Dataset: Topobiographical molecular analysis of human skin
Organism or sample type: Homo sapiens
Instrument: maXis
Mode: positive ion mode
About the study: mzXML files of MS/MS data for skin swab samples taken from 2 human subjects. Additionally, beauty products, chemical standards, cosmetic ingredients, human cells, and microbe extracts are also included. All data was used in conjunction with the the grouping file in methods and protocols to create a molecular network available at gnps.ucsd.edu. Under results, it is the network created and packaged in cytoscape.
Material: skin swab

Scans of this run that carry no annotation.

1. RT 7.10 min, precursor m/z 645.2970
Major (> 50 %): 105.033 115.074 177.090 177.109 237.133 287.258 642.512 643.509
Moderate (10–50 %): 124.078 166.090 194.089 197.122 563.329 642.266

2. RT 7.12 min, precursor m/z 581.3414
Major (> 50 %): 177.085 257.173 377.198
Moderate (10–50 %): 105.030 111.042 210.077 215.122 258.175 267.126 343.275 457.281 562.395 567.367 579.347

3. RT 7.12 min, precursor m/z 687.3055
Major (> 50 %): 105.030 133.081
Moderate (10–50 %): 166.090 177.105 199.123 221.136 285.845 291.211 309.191 334.186 365.131 415.253 589.484 685.312

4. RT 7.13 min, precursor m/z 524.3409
Major (> 50 %): 521.212 521.884 522.215
Moderate (10–50 %): 177.090 219.116 361.191 439.271 512.866 513.369 513.473 515.352 515.849 521.383 522.385

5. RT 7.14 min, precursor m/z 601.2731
Major (> 50 %): 111.041 146.090 166.088 203.118 211.147 245.135 261.102 365.137 378.197 468.657
Moderate (10–50 %): 274.194 302.691 327.248 452.004

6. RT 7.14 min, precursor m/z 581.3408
Major (> 50 %): 177.088 257.176
Moderate (10–50 %): 105.030 111.043 205.209 257.818 278.215 330.124 341.274 349.290 379.186 389.332 457.284 567.435

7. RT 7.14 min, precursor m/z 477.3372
Major (> 50 %): 468.842 469.345
Moderate (10–50 %): 133.085 362.218 469.844 471.322 471.820 475.302
Minor (≤ 10 %): 177.111 231.072 232.072 298.159 373.210 472.319

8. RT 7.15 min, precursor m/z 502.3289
Major (> 50 %): 177.088
Moderate (10–50 %): 105.032 129.052 178.091 201.111 273.168 328.185 328.680 402.214 482.377 490.854 491.356 493.330 499.866

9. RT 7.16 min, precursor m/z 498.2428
Major (> 50 %): 177.089 201.110
Moderate (10–50 %): 105.031 111.043 129.052 178.093 228.132 273.167 328.186 401.214 473.271
Minor (≤ 10 %): 328.687 377.190 402.219

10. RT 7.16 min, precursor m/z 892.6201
Major (> 50 %): 117.088 177.109 875.629
Moderate (10–50 %): 133.084 248.797 265.157 312.039 329.310 617.368 785.054 876.631 877.633 889.456 890.462

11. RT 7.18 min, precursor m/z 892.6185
Major (> 50 %): 889.455 890.449
Moderate (10–50 %): 133.083 146.112 166.124 168.105 177.114 199.126 221.136 233.176 418.248 452.698 864.670 875.634

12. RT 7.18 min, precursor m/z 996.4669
Major (> 50 %): 177.089 201.110 273.169 377.192
Moderate (10–50 %): 105.033 111.043 378.195 401.215 473.273 577.300 601.320 777.410 801.426 977.504

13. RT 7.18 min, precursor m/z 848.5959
Major (> 50 %): 133.084 177.110 309.186 329.303 831.599
Moderate (10–50 %): 117.089 221.134 387.240 435.229 477.070 808.009 832.607 833.615 846.599

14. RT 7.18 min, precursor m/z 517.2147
Major (> 50 %): 177.089
Moderate (10–50 %): 105.033 141.110 142.116 178.087 273.165 343.028 377.192 379.104 457.175 499.232 501.343 515.259 515.386

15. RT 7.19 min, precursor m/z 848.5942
Major (> 50 %): 133.083 831.599
Moderate (10–50 %): 177.089 177.111 221.141 233.175 273.184 377.194 420.867 435.232 551.505 569.349 577.304 833.606

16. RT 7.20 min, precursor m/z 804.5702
Major (> 50 %): 787.580
Moderate (10–50 %): 133.085 175.131 177.107 221.135 241.250 243.148 276.153 285.271 309.198 493.289 591.346 788.580 789.585

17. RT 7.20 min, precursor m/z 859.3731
Major (> 50 %): 105.032 177.089
Moderate (10–50 %): 111.042 115.073 133.083 178.094 212.136 315.179 484.224 545.227 737.368 799.384 855.450 856.459

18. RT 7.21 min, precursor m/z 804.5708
Major (> 50 %): 133.084 787.577
Moderate (10–50 %): 117.088 175.133 177.112 179.093 195.141 221.136 233.173 265.162 285.274 309.186 467.249 788.576

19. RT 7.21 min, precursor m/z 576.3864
Major (> 50 %): 341.266 415.231 487.323 559.384
Moderate (10–50 %): 101.058 111.042 215.126 255.192 287.184 337.103 342.268 469.313 541.373 560.387

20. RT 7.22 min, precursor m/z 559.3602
Major (> 50 %): 215.125 341.267
Moderate (10–50 %): 101.058 111.043 129.053 201.109 255.193 287.182 327.250 342.269 359.276 415.231 416.234
Minor (≤ 10 %): 469.311

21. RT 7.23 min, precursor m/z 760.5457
Major (> 50 %): 133.083 743.550 744.554
Moderate (10–50 %): 117.090 175.131 177.111 199.122 221.137 234.141 243.149 265.161 285.276 309.185 329.300

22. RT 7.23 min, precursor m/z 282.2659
Major (> 50 %): 247.240 265.250
Moderate (10–50 %): 97.099 109.099 111.114 114.092 123.117 135.116 142.120 163.143 165.160 184.164 191.177 266.255

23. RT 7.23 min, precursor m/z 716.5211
Major (> 50 %): 177.088 337.102
Moderate (10–50 %): 105.032 133.084 285.281 338.105 577.298 699.522 700.532
Minor (≤ 10 %): 146.093 178.092 197.222 265.162 339.112

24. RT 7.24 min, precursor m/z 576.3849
Major (> 50 %): 215.126 341.266 415.230 541.373 559.380
Moderate (10–50 %): 101.057 111.043 129.052 255.189 273.166 287.184 359.276 487.325 542.369

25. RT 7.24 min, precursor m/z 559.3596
Major (> 50 %): 341.264 415.229
Moderate (10–50 %): 129.053 201.110 202.113 215.125 255.190 273.165 287.185 327.256 329.155 401.213 416.235 541.370

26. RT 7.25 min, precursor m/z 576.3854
Major (> 50 %): 273.166 341.267 415.231 541.370 559.382
Moderate (10–50 %): 101.058 111.042 129.054 215.124 327.250 359.278 401.214 542.372 560.381

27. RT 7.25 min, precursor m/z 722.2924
Major (> 50 %): 105.031 177.088 177.110 337.103 718.561 719.302 719.547
Moderate (10–50 %): 117.089 146.090 190.121 195.145 199.122 233.176 720.310

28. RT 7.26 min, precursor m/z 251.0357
Major (> 50 %): 152.058 176.014 215.027
Moderate (10–50 %): 143.064 153.068 154.071 168.059 181.075 186.017 196.810 218.067 231.198 233.033 244.973

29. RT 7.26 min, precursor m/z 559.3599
Major (> 50 %): 215.125 341.265 401.214 415.230 541.367
Moderate (10–50 %): 111.043 129.053 201.110 255.195 273.166 327.250 329.158 342.268 542.372

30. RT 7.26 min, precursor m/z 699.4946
Major (> 50 %): 177.089 377.194
Moderate (10–50 %): 105.032 133.084 177.111 378.196 578.301
Minor (≤ 10 %): 111.040 123.042 134.092 168.102 265.158 309.189 577.296

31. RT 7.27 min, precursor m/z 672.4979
Major (> 50 %): 655.497
Moderate (10–50 %): 133.083 177.109 221.135 265.162 285.276 309.190 329.303 656.501 657.498
Minor (≤ 10 %): 127.146 241.249 330.304 459.276

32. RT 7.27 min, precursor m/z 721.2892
Major (> 50 %): 105.031 177.089 337.101
Moderate (10–50 %): 111.043 117.088 133.084 146.092 178.093 199.125 221.137 243.153 365.133 377.197 378.197

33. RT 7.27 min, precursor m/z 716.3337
Major (> 50 %): 177.088 377.194
Moderate (10–50 %): 105.033 117.089 124.078 133.084 146.093 178.091 221.135 337.102 338.105 378.192 577.303
Minor (≤ 10 %): 265.160

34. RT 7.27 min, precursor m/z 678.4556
Major (> 50 %): 337.102 365.133
Moderate (10–50 %): 338.104 366.137 674.532
Minor (≤ 10 %): 117.088 177.108 221.133 233.167 300.178 314.869 337.202 367.132 675.524

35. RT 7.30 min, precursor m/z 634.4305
Major (> 50 %): 133.083 134.085 146.095 155.092 166.129 175.098 199.115 221.134 437.215 477.140 596.408 614.479 617.444 631.514

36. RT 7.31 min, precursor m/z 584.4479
Major (> 50 %): 567.445 581.363 582.365
Moderate (10–50 %): 133.084 177.110 285.278 371.226 568.448
Minor (≤ 10 %): 221.136 265.161 327.192 329.302 372.228 569.449

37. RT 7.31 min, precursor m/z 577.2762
Major (> 50 %): 177.089 341.266
Moderate (10–50 %): 101.058 105.032 111.041 273.167 327.249 359.274 377.194 401.216 541.373 542.374 559.380 560.389

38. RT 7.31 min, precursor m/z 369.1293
Major (> 50 %): 105.032 177.089
Moderate (10–50 %): 123.042 151.001 167.000 185.012 197.009 203.016 215.017 239.056 257.067 275.075 289.031 361.089

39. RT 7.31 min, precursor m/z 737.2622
Major (> 50 %): 177.089
Moderate (10–50 %): 117.092 141.097 146.095 177.113 207.122 335.951 377.191 394.064 456.301 472.140 594.173 594.244 735.481

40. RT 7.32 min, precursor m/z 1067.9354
Major (> 50 %): 369.144
Moderate (10–50 %): 718.311 718.813 719.316
Minor (≤ 10 %): 177.090 370.146 371.141 561.198 719.813 720.311

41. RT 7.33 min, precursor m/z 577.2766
Major (> 50 %): 273.167 341.266 401.214
Moderate (10–50 %): 111.042 177.089 201.111 269.209 274.171 342.270 402.218 541.369 542.374 559.382 560.383

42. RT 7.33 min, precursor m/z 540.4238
Major (> 50 %): 523.418
Moderate (10–50 %): 133.085 285.276 327.202 524.422
Minor (≤ 10 %): 177.110 221.138 222.140 283.174 286.277 329.301 373.330 479.393 525.423

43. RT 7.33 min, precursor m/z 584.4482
Major (> 50 %): 581.364 582.366
Minor (≤ 10 %): 101.059 177.088 377.196 417.354 567.446 568.449

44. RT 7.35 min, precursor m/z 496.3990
Major (> 50 %): 479.392
Moderate (10–50 %): 177.110 283.173 285.276 480.394
Minor (≤ 10 %): 133.085 177.091 221.136 265.162 284.182 329.303 330.307 435.371 481.401

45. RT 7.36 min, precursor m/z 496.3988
Major (> 50 %): 479.393
Moderate (10–50 %): 283.173 285.275 480.396
Minor (≤ 10 %): 117.094 133.085 155.099 177.108 178.115 239.148 241.248 286.281 329.302 481.397

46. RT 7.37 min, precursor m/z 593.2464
Major (> 50 %): 105.032 178.092
Moderate (10–50 %): 109.110 146.090 177.093 216.134 299.163 331.183 334.204 337.092 365.135 397.190 429.246 492.284

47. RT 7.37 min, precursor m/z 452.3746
Major (> 50 %): 435.366
Moderate (10–50 %): 133.084 239.147 273.026 285.276 413.182 436.368
Minor (≤ 10 %): 177.110 240.150 251.047 286.276 329.302 414.185 437.368

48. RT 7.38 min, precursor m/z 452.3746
Major (> 50 %): 413.184 435.366
Moderate (10–50 %): 133.084 221.134 239.145 251.044 259.237 273.026 285.275 414.187 436.368
Minor (≤ 10 %): 177.113 240.148 252.051

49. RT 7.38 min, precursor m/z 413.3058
Major (> 50 %): 273.026
Moderate (10–50 %): 274.031
Minor (≤ 10 %): 105.033 111.115 153.054 163.152 171.061 177.086 197.008 227.124 291.039 325.197 394.350 411.147

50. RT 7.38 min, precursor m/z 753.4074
Major (> 50 %): 365.134
Moderate (10–50 %): 366.137
Minor (≤ 10 %): 163.073 251.045 252.049 343.150 367.140 441.208

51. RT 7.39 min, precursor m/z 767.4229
Major (> 50 %): 251.045
Moderate (10–50 %): 117.089 133.084 252.047 375.207 376.212 377.189
Minor (≤ 10 %): 155.096 177.107 177.113 199.119 221.134 298.166 369.295

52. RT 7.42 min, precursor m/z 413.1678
Major (> 50 %): 273.027
Moderate (10–50 %): 274.030
Minor (≤ 10 %): 252.045 253.050 275.031 291.036

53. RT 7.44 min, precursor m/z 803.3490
Major (> 50 %): 413.183
Moderate (10–50 %): 251.045 414.187
Minor (≤ 10 %): 252.048 273.026 391.200 392.204 415.189

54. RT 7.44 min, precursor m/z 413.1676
Major (> 50 %): 273.027
Moderate (10–50 %): 274.030
Minor (≤ 10 %): 227.130 252.049 253.049 291.037

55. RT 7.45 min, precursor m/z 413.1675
Major (> 50 %): 273.027
Moderate (10–50 %): 274.030
Minor (≤ 10 %): 177.090 227.125 252.047 253.050 291.037

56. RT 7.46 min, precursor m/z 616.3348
Major (> 50 %): 377.193
Moderate (10–50 %): 105.031 111.041 177.089 378.195 599.338
Minor (≤ 10 %): 123.043 178.092 255.153 265.080 337.142 343.017 405.236 459.171

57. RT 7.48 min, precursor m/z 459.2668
Major (> 50 %): 319.128
Moderate (10–50 %): 145.121 320.131
Minor (≤ 10 %): 152.056 175.013 176.021 177.089 201.032 243.206 251.050 263.064 273.101 441.323 457.300

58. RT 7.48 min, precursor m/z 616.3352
Major (> 50 %): 377.194
Moderate (10–50 %): 105.032 177.088 378.197 599.334
Minor (≤ 10 %): 106.035 111.043 123.042 178.091 265.084 405.238 459.178 478.298 600.334

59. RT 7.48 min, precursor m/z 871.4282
Major (> 50 %): 341.110 481.266
Moderate (10–50 %): 185.113 342.115 482.270
Minor (≤ 10 %): 117.089 175.131 186.117 196.995 243.154 247.071 251.046 483.273

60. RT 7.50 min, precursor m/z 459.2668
Major (> 50 %): 319.129
Moderate (10–50 %): 145.120 175.012 263.065 320.133
Minor (≤ 10 %): 146.124 201.027 245.051 321.133 369.925 406.424 415.190 457.304 457.346

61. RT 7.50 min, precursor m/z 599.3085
Major (> 50 %): 177.089 377.193
Moderate (10–50 %): 105.032 201.110 273.167 378.198 401.216
Minor (≤ 10 %): 101.059 111.043 178.093 328.184 428.239 473.273 596.381

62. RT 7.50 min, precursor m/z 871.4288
Major (> 50 %): 481.267
Moderate (10–50 %): 185.112 341.110 482.272
Minor (≤ 10 %): 196.994 247.070 251.047 342.115 343.114 413.186 483.275

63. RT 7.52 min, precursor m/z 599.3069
Major (> 50 %): 377.194
Moderate (10–50 %): 105.032 177.089 378.197 596.382
Minor (≤ 10 %): 111.042 137.034 178.092 201.111 265.082 401.212 405.237 477.294 597.383

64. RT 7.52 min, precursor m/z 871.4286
Major (> 50 %): 481.267
Moderate (10–50 %): 341.110 482.269
Minor (≤ 10 %): 185.113 196.994 342.113 483.272

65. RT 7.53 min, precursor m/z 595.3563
Major (> 50 %): 377.194
Moderate (10–50 %): 105.031 137.035 177.089 265.083
Minor (≤ 10 %): 111.043 123.043 144.076 183.103 255.158 302.204 394.188 401.227 477.300

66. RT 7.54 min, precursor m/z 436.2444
Major (> 50 %): 136.997 251.043
Moderate (10–50 %): 155.006 156.009 177.089 253.049 295.163 313.232
Minor (≤ 10 %): 105.031 143.140 178.096 191.180 215.023 218.108

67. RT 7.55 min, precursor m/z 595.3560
Major (> 50 %): 377.191
Moderate (10–50 %): 105.030 111.042 117.093 124.081 129.054 133.082 137.111 177.089 337.140 424.120 430.259 538.274 592.869

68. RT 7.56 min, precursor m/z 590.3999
Major (> 50 %): 341.266 429.245 555.386 573.397
Moderate (10–50 %): 101.058 111.042 129.052 215.126 301.198 359.279 430.249 487.322 556.388 574.398

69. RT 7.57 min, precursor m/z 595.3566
Major (> 50 %): 177.088 377.194
Moderate (10–50 %): 101.059 177.108 215.126 255.118 342.268 343.278 453.206 489.333 575.397 593.367

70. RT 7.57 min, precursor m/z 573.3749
Major (> 50 %): 301.198 341.266 342.271 429.247 555.384
Moderate (10–50 %): 101.058 111.043 129.052 215.126 255.192 343.168 355.280 430.253 556.388

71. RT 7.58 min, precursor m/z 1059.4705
Major (> 50 %): 133.084 155.099 177.093 211.008 253.186 338.188 402.796 403.246 478.034 483.216 538.285 737.370 1054.582 1056.570

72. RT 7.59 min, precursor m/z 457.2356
Major (> 50 %): 319.127 413.183 414.186
Moderate (10–50 %): 145.121 146.121 175.014 177.088 179.094 261.257 273.027 320.129 415.186 455.267
Minor (≤ 10 %): 119.086

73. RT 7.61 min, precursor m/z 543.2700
Major (> 50 %): 135.078 385.117 527.369
Moderate (10–50 %): 105.031 145.120 177.089 200.169 291.081 386.118 387.128 387.213 457.258 525.269 528.367

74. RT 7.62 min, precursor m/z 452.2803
Major (> 50 %): 177.090
Moderate (10–50 %): 105.032 178.092 251.046 313.236 413.183
Minor (≤ 10 %): 111.042 129.053 175.014 241.177 252.051 273.027 314.236 414.184

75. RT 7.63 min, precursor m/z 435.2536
Major (> 50 %): 177.089
Moderate (10–50 %): 105.033 129.053 155.010 178.096 251.044 295.167 313.231
Minor (≤ 10 %): 106.039 138.984 149.018 253.042 417.318 433.334

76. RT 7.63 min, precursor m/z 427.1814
Major (> 50 %): 273.026
Moderate (10–50 %): 274.031
Minor (≤ 10 %): 91.051 141.087 166.172 185.153 228.181 253.054 291.033 313.204 358.239 386.243 410.349 424.200

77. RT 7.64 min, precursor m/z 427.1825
Major (> 50 %): 273.026
Moderate (10–50 %): 274.026
Minor (≤ 10 %): 143.103 179.140 205.192 251.180 253.049 291.038 308.268 314.046 316.179 384.198 391.320

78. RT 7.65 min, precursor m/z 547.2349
Major (> 50 %): 141.111 145.123 527.367 528.368
Moderate (10–50 %): 98.982 112.084 142.113 185.111 225.074 243.085 265.079 387.203 529.374 544.299

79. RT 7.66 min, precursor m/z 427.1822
Major (> 50 %): 273.112
Moderate (10–50 %): 194.183 222.179
Minor (≤ 10 %): 109.136 123.149 141.096 224.183 251.123 253.134 269.272 274.120 278.261 307.357 425.410

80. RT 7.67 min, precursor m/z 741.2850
Major (> 50 %): 309.374 337.208
Moderate (10–50 %): 115.107 117.128 133.127 144.122 175.188 177.167 205.177 221.208 297.272 310.376 338.211 723.747

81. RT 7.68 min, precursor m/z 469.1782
Major (> 50 %): 105.098 177.201 427.469
Moderate (10–50 %): 106.103 111.112 123.120 257.232 275.252 315.372 361.320 379.345 380.353 428.471 439.440

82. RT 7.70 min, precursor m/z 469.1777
Major (> 50 %): 427.469
Moderate (10–50 %): 105.098 177.200 178.208 257.230 273.196 275.250 361.323 379.342 428.472 449.665
Minor (≤ 10 %): 183.218 377.429 429.476

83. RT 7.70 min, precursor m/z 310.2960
Major (> 50 %): 91.108 105.133 173.151 201.242 285.353 306.218

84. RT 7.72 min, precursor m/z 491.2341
Major (> 50 %): 177.145
Moderate (10–50 %): 105.066 178.147 266.222 319.228
Minor (≤ 10 %): 202.179 203.086 248.207 304.290 322.295 322.334 473.447 474.444 489.488

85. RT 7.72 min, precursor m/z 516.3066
Major (> 50 %): 177.144 514.402
Moderate (10–50 %): 105.066 114.123 132.088 133.131 145.166 152.129 178.148 222.184 232.191 265.248 376.355 513.404

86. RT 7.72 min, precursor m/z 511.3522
Major (> 50 %): 248.203 266.220 322.302
Moderate (10–50 %): 105.066 147.161 175.166 177.147 249.207 323.306 378.379 379.388 384.346 384.857 434.458

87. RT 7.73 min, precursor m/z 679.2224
Major (> 50 %): 337.209 365.250
Moderate (10–50 %): 338.210 366.254
Minor (≤ 10 %): 117.126 133.127 135.122 163.125 295.317 351.363 367.259 369.374 519.357 664.676

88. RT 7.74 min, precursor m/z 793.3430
Major (> 50 %): 105.032 117.090 133.085 166.129 177.108 221.135
Moderate (10–50 %): 111.040 177.088 243.152 365.135 471.228 789.413 790.523 791.546

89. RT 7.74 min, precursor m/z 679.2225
Major (> 50 %): 337.102 365.134
Moderate (10–50 %): 338.110 366.137
Minor (≤ 10 %): 108.085 117.089 133.085 175.134 185.779 300.202 367.136 659.334 665.283 677.328

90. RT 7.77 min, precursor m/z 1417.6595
Major (> 50 %): 401.214 1413.762 1414.757
Moderate (10–50 %): 177.090 201.111 202.113 255.156 273.167 377.192 378.194 383.205 402.217 1412.753 1415.761

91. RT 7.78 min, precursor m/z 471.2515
Major (> 50 %): 427.195
Moderate (10–50 %): 145.119 146.092 155.138 175.013 208.130 295.224 315.171 319.130 323.287 391.335 428.204 429.201 435.383
